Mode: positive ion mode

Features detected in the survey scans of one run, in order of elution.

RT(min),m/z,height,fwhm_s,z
3.21,206.103,7.1e1,3,-
3.21,146.060,5.8e1,3,-
3.21,223.111,3.4e1,3,-
3.21,159.094,2.8e1,4,-
3.21,303.144,2.7e1,4,-
3.21,209.092,2.1e1,6,-
3.23,411.090,5.9e1,4,-
3.24,483.043,6.3e1,3,-
3.24,140.049,3.0e1,3,-
3.25,165.055,3.1e1,2,-
3.25,309.167,2.1e1,4,-
3.26,130.968,5.2e1,42,-
3.26,186.958,2.7e1,15,-
3.26,788.188,1.9e1,4,-
3.26,237.124,5.1e1,2,-
3.26,530.265,2.4e1,4,-
3.29,342.207,3.3e1,2,-
3.30,743.208,2.9e1,7,-
3.31,141.961,3.4e1,22,-
3.31,494.169,7.3e1,3,1
3.31,374.235,3.6e1,4,-
3.32,277.121,4.4e1,4,-
3.33,338.089,8.3e1,2,1
3.33,295.121,5.0e1,3,-
3.33,375.222,2.5e1,3,-
3.34,441.100,6.7e1,2,-
3.34,171.066,5.0e1,2,-
3.34,513.061,3.4e1,2,-
3.34,195.067,2.2e1,5,-
3.36,757.226,8.5e1,3,-
3.36,209.155,4.4e1,2,-
3.36,186.957,2.6e1,3,-
3.37,573.256,6.9e1,3,-
3.37,265.156,6.9e1,2,-
3.37,730.165,7.2e1,2,-
3.37,263.146,5.9e1,3,-
3.37,279.136,2.6e1,5,-
3.39,581.156,7.2e1,3,-
3.39,347.130,5.8e1,4,-
3.39,582.134,2.1e1,4,-
3.40,599.160,7.6e1,6,-
3.40,581.150,5.6e1,6,-
3.41,158.963,7.6e1,18,-
3.41,111.020,2.6e1,34,-
3.42,128.953,4.5e1,39,-
3.42,743.197,3.1e1,4,-
3.42,600.174,2.7e1,5,-
3.42,568.114,2.4e1,4,-
3.42,551.921,2.4e1,4,-
3.43,341.138,4.3e1,3,-
3.43,561.200,2.1e1,3,-
3.44,147.045,2.7e1,5,-
3.45,259.115,2.2e1,9,-
3.47,149.073,2.1e1,4,-
3.48,693.079,8.2e1,3,1
3.50,473.267,3.4e1,3,-
3.51,583.168,3.2e1,4,-
3.54,259.105,3.6e1,4,-
3.56,457.106,7.6e1,5,1
3.56,594.803,5.7e1,2,-
3.56,163.097,3.9e1,3,-
3.56,117.092,3.6e1,3,-
3.56,325.152,2.6e1,3,-
3.56,111.022,2.4e1,2,-
3.56,671.271,2.3e1,2,-
3.57,127.075,4.0e1,3,-
3.58,279.138,6.0e1,3,-
3.58,377.176,3.7e1,4,-
3.59,436.173,6.4e1,11,1
3.59,113.965,5.1e1,26,-
3.60,147.045,2.3e1,3,-
3.61,597.148,3.5e1,5,-
3.62,1183.270,7.0e1,2,-
3.62,1795.344,3.4e1,3,-
3.62,715.075,2.0e1,3,-
3.63,1214.199,8.5e1,3,-
3.63,583.823,4.9e1,3,-
3.63,634.061,4.1e1,4,-
3.63,619.106,3.4e1,3,-
3.63,724.053,2.7e1,3,-
3.63,629.117,2.2e1,3,-
3.63,1164.298,2.1e1,3,-
3.64,607.602,6.2e1,3,2
3.64,130.161,3.7e1,4,-
3.64,427.158,3.5e1,3,-
3.64,681.073,3.3e1,3,-
3.64,481.105,1.9e1,5,-
3.67,368.111,2.6e1,3,-
3.69,186.960,2.5e1,10,-
3.70,293.117,4.1e1,3,-
3.70,452.163,3.3e1,4,-
3.72,773.211,7.1e1,2,1
3.72,621.220,5.0e1,4,-
3.72,263.141,4.7e1,3,-
3.72,147.045,4.4e1,4,-
3.73,130.967,4.5e1,12,-
3.73,243.048,2.4e1,3,-
3.74,255.122,3.2e1,4,-
3.74,948.445,2.1e1,3,3
3.75,420.251,5.6e1,3,-
3.76,727.210,4.9e1,3,-
3.77,667.841,5.5e1,4,1
3.77,128.954,4.9e1,5,-
3.78,409.181,5.2e1,2,-
3.78,141.959,3.7e1,3,-
3.78,693.075,2.7e1,2,-
3.79,245.184,4.5e1,3,-
3.79,743.200,4.5e1,3,-
3.81,1794.366,6.1e1,3,1
3.81,445.163,6.1e1,3,-
3.81,681.071,5.3e1,5,1
3.81,1193.283,5.3e1,3,-
3.81,1763.424,4.8e1,3,1
3.81,1797.378,3.2e1,3,-
3.81,1159.271,2.2e1,5,-
3.81,1213.209,2.0e1,5,-
3.82,584.530,8.3e1,4,-
3.82,607.604,6.4e1,5,-
3.82,1217.200,4.6e1,6,-
3.82,461.114,4.1e1,3,-
3.82,1213.191,3.4e1,4,-
3.82,610.106,2.5e1,4,-
3.82,683.085,2.3e1,4,-
3.83,597.144,8.7e1,7,-
3.83,608.603,5.0e1,6,1
3.83,1199.255,3.1e1,3,-
3.83,338.545,3.0e1,4,2
3.83,1186.264,2.1e1,4,-
3.84,596.151,3.2e1,3,-
3.84,724.048,3.2e1,5,1
3.84,1212.207,2.7e1,5,-
3.84,605.129,2.5e1,5,-
3.85,473.255,2.9e1,2,-
3.85,393.204,2.2e1,3,-
3.87,207.140,5.7e1,3,-
3.87,989.326,3.6e1,2,-
3.87,681.066,2.2e1,3,-
3.87,186.955,1.9e1,6,-
3.88,634.062,7.9e1,7,-
3.88,440.111,3.6e1,3,-
3.89,1184.263,3.7e1,3,-
3.89,601.111,2.6e1,6,-
3.89,599.594,2.0e1,4,-
3.90,1198.207,4.3e1,2,-
3.90,1147.301,4.3e1,3,-
3.90,1779.356,2.1e1,3,-
3.90,600.616,2.0e1,7,-
3.91,1182.219,3.6e1,2,-
3.92,724.088,4.9e1,3,-
3.92,442.127,4.1e1,3,-
3.92,443.129,2.7e1,3,-
3.92,524.154,2.0e1,3,-
3.93,411.196,7.6e1,3,-
3.93,227.166,2.7e1,3,-
3.95,1245.270,4.8e1,4,-
3.95,545.038,2.9e1,6,-
3.95,1224.317,2.4e1,3,-
3.96,333.036,2.5e1,3,-
3.96,448.098,2.1e1,4,-
3.97,662.074,2.3e1,4,-
3.97,669.084,2.0e1,2,-
3.97,787.209,3.9e1,4,-
3.97,461.255,3.7e1,4,-
3.98,641.268,2.5e1,4,-
3.99,325.139,6.2e1,3,-
4.00,291.173,7.6e1,3,-
4.01,765.367,3.3e1,4,-
4.01,111.017,3.0e1,8,-
4.01,334.140,2.4e1,4,-
4.03,209.154,6.2e1,3,-
4.03,207.139,6.1e1,3,-
4.03,442.127,4.4e1,3,-
4.03,130.968,3.9e1,11,-
4.03,141.962,3.3e1,35,-
4.03,355.064,1.9e1,3,-
4.04,610.258,7.5e1,4,-
4.04,329.149,3.3e1,2,-
4.05,272.115,6.2e1,3,-
4.05,661.302,3.4e1,3,-
4.05,416.228,2.7e1,3,-
4.06,589.152,2.6e1,7,-
4.07,664.076,6.8e1,4,-
4.07,592.616,3.5e1,2,-
4.07,659.102,2.2e1,3,-
4.08,618.071,7.6e1,4,-
4.08,569.459,7.2e1,5,-
4.08,1975.514,6.9e1,2,1
4.08,619.073,6.2e1,4,-
4.08,665.080,5.9e1,3,-
4.08,1716.444,5.4e1,2,-
4.08,568.974,8.0e1,4,-
4.08,567.994,7.8e1,5,-
4.08,1167.262,2.8e1,2,1
4.09,588.140,7.9e1,4,-
4.09,445.116,6.7e1,4,-
4.09,603.115,3.5e1,6,-
4.09,433.112,2.8e1,7,-
4.10,926.185,3.8e1,3,-
4.10,1297.196,2.7e1,2,-
4.11,1294.192,7.9e1,2,1
4.11,304.167,5.0e1,4,-
4.12,361.052,4.4e1,3,-
4.12,733.057,3.9e1,2,-
4.13,322.176,8.4e1,3,-
4.13,481.974,2.7e1,3,-
4.13,465.093,2.5e1,3,-
4.13,728.044,1.9e1,2,-
4.14,447.092,4.4e1,3,-
4.15,151.040,7.0e1,3,-
4.15,589.605,2.5e1,3,-
4.15,335.133,2.3e1,3,-
4.15,691.638,2.0e1,3,-
4.16,883.404,2.6e1,3,-
4.17,619.075,5.7e1,3,-
4.18,1130.301,8.5e1,3,-
4.18,610.265,5.8e1,9,-
4.18,593.126,4.7e1,3,-
4.18,603.109,4.4e1,4,-
4.18,1153.282,4.3e1,3,1
4.18,664.075,4.2e1,7,1
4.18,445.113,4.1e1,4,-
4.18,1746.375,3.4e1,3,1
4.18,330.549,2.3e1,5,-
4.18,593.606,2.0e1,3,-
4.19,1182.213,8.3e1,2,-
4.19,303.143,8.3e1,3,-
4.19,592.107,4.5e1,3,2
4.19,549.145,3.3e1,6,-
4.19,551.145,5.2e1,2,-
4.21,375.128,7.1e1,4,-
4.21,563.205,4.7e1,4,-
4.21,199.064,2.1e1,3,-
4.21,971.200,1.9e1,4,-
4.22,186.956,2.3e1,5,-
4.22,665.249,2.1e1,4,-
4.23,612.176,3.7e1,3,-
4.24,577.151,5.1e1,4,-
4.24,695.080,2.0e1,2,-
4.24,655.186,8.7e1,3,-
4.25,581.157,3.3e1,5,-
4.28,168.067,4.1e1,3,-
4.29,563.202,3.3e1,3,-
4.30,619.138,4.8e1,5,-
4.30,1247.264,2.2e1,4,-
4.30,1838.416,3.1e1,2,1
4.31,636.242,8.5e1,3,-
4.31,1212.310,7.9e1,5,-
4.31,1189.322,5.0e1,4,1
4.31,594.165,4.4e1,7,-
4.31,1061.504,2.7e1,3,-
4.31,533.160,2.4e1,5,-
4.31,652.093,2.2e1,4,-
4.32,633.125,5.1e1,5,-
4.32,600.277,2.8e1,5,-
4.32,918.369,2.2e1,6,-
4.33,529.041,2.8e1,3,-
4.33,111.020,2.6e1,9,-
4.34,611.156,8.6e1,4,-
4.34,279.170,6.3e1,3,-
4.34,141.961,2.7e1,8,-
4.35,339.077,6.0e1,5,-
4.35,787.229,3.4e1,3,1
4.35,113.965,4.0e1,22,-
4.35,815.221,3.4e1,3,-
4.36,579.174,4.5e1,3,-
4.37,737.157,3.9e1,4,-
4.37,141.958,3.1e1,11,-
4.38,128.951,4.1e1,5,-
4.39,621.211,3.1e1,4,-
4.40,426.020,4.5e1,3,-
4.41,105.033,7.7e1,3,-
4.41,396.098,3.6e1,3,-
4.41,408.025,2.6e1,3,-
4.41,516.019,2.5e1,3,-
4.41,755.182,5.5e1,3,-
4.41,759.898,4.1e1,3,-
4.41,773.201,2.6e1,4,-
4.42,1543.398,6.9e1,3,-
4.43,786.194,4.5e1,2,-
4.43,1574.426,3.7e1,3,-
4.44,819.197,8.4e1,4,1
4.44,1271.326,7.6e1,3,1
4.44,626.437,6.4e1,2,-
4.44,1249.352,5.6e1,2,-
4.44,801.177,5.2e1,6,-
4.44,840.115,4.3e1,5,-
4.44,1465.299,4.2e1,4,1
4.44,559.057,3.2e1,3,-
4.44,683.098,1.9e1,4,-
4.45,785.191,5.0e1,4,-
4.45,801.193,5.0e1,5,-
4.45,623.130,4.7e1,3,-
4.45,219.104,4.4e1,2,-
4.45,841.133,4.3e1,3,-
4.45,663.135,4.3e1,4,-
4.46,804.098,2.2e1,6,-
4.46,545.198,2.1e1,3,-
4.47,209.080,2.8e1,3,-
4.47,796.907,2.1e1,3,-
4.48,346.232,2.3e1,3,-
4.49,579.171,8.4e1,11,-
4.49,736.739,6.5e1,5,3
4.49,737.745,2.9e1,4,-
4.51,463.128,1.9e1,5,-
4.52,128.953,4.3e1,8,-
4.52,514.899,2.6e1,2,-
4.52,130.968,4.2e1,28,-
4.53,578.153,2.2e1,4,-
4.55,332.218,8.0e1,3,-
4.55,594.159,3.2e1,7,-
4.56,705.132,3.8e1,4,-
4.56,612.162,2.6e1,13,-
4.56,331.076,2.2e1,2,-
4.57,111.019,3.8e1,17,-
4.57,711.183,2.4e1,5,-
4.57,455.099,2.1e1,2,-
4.60,113.966,4.4e1,3,-
4.60,756.319,2.2e1,4,-
4.61,302.214,3.9e1,3,-
4.62,461.763,7.1e1,3,-
4.62,128.950,4.8e1,7,-
4.62,462.271,2.9e1,3,-
4.63,370.243,5.2e1,5,-
4.63,348.176,4.3e1,3,-
4.63,356.225,3.5e1,3,-
4.63,141.962,3.4e1,24,-
4.63,373.242,3.3e1,4,-
4.64,756.332,3.0e1,4,-
4.65,611.170,6.4e1,4,-
4.65,130.967,3.5e1,6,-
4.66,369.122,8.5e1,2,-
4.66,559.166,7.1e1,4,-
4.66,137.062,6.4e1,6,-
4.66,409.112,6.2e1,3,-
4.66,233.081,5.8e1,4,-
4.66,591.127,2.9e1,3,-
4.67,193.084,6.4e1,3,-
4.67,1064.389,4.5e1,3,-
4.68,1063.372,4.7e1,4,-
4.68,359.136,3.9e1,5,-
4.68,521.202,3.8e1,4,1
4.68,575.153,1.9e1,3,-
4.68,626.166,2.0e1,3,-
4.69,621.220,5.7e1,2,-
4.69,790.198,2.1e1,3,-
4.70,423.127,4.3e1,6,-
4.70,578.164,3.6e1,4,-
4.70,546.200,2.4e1,4,-
4.70,561.182,1.9e1,6,-
4.71,313.142,5.9e1,3,-
4.71,332.160,3.5e1,3,-
4.71,332.025,3.0e1,3,-
4.71,615.046,2.7e1,2,-
4.71,374.998,2.4e1,3,-
4.72,289.991,3.8e1,3,-
4.72,318.186,3.0e1,4,-
4.72,287.128,2.9e1,4,-
4.72,821.246,2.8e1,4,1
4.72,584.246,2.2e1,5,-
4.74,557.167,6.3e1,2,1
4.74,735.897,3.7e1,4,2
4.74,736.384,3.2e1,4,-
4.74,709.221,2.5e1,5,-
4.75,831.230,5.4e1,3,-
4.75,756.335,2.1e1,4,-
4.77,344.255,4.2e1,4,-
4.78,596.162,4.6e1,6,-
4.78,399.141,2.2e1,3,-
4.80,186.960,2.4e1,22,-
4.81,158.963,8.4e1,52,-
4.81,626.290,2.5e1,4,-
4.84,758.012,3.9e1,3,3
4.85,854.134,8.5e1,4,-
4.85,624.283,4.8e1,9,-
4.85,815.206,4.5e1,5,-
4.85,428.073,3.4e1,3,-
4.85,851.267,2.2e1,3,-
4.86,855.141,7.5e1,5,1
4.86,1602.436,6.3e1,3,-
4.86,800.204,6.1e1,4,-
4.86,802.995,5.1e1,3,-
4.86,1624.363,4.4e1,4,1
4.86,209.156,2.9e1,4,-
4.86,829.155,2.1e1,6,-
4.87,833.211,5.2e1,3,-
4.87,1294.352,3.3e1,2,-
4.87,812.685,2.9e1,2,1
4.87,1593.427,2.6e1,3,-
4.88,799.200,4.2e1,5,-
4.88,817.217,2.6e1,5,-
4.89,763.190,7.5e1,2,1
4.89,1594.354,6.6e1,5,1
4.89,565.153,4.2e1,4,-
4.89,624.271,3.9e1,6,-
4.89,1563.391,3.5e1,3,-
4.89,211.133,3.4e1,5,-
4.89,797.662,3.3e1,3,2
4.89,195.068,2.8e1,4,-
4.90,1565.333,6.1e1,2,-
4.90,648.082,4.5e1,4,-
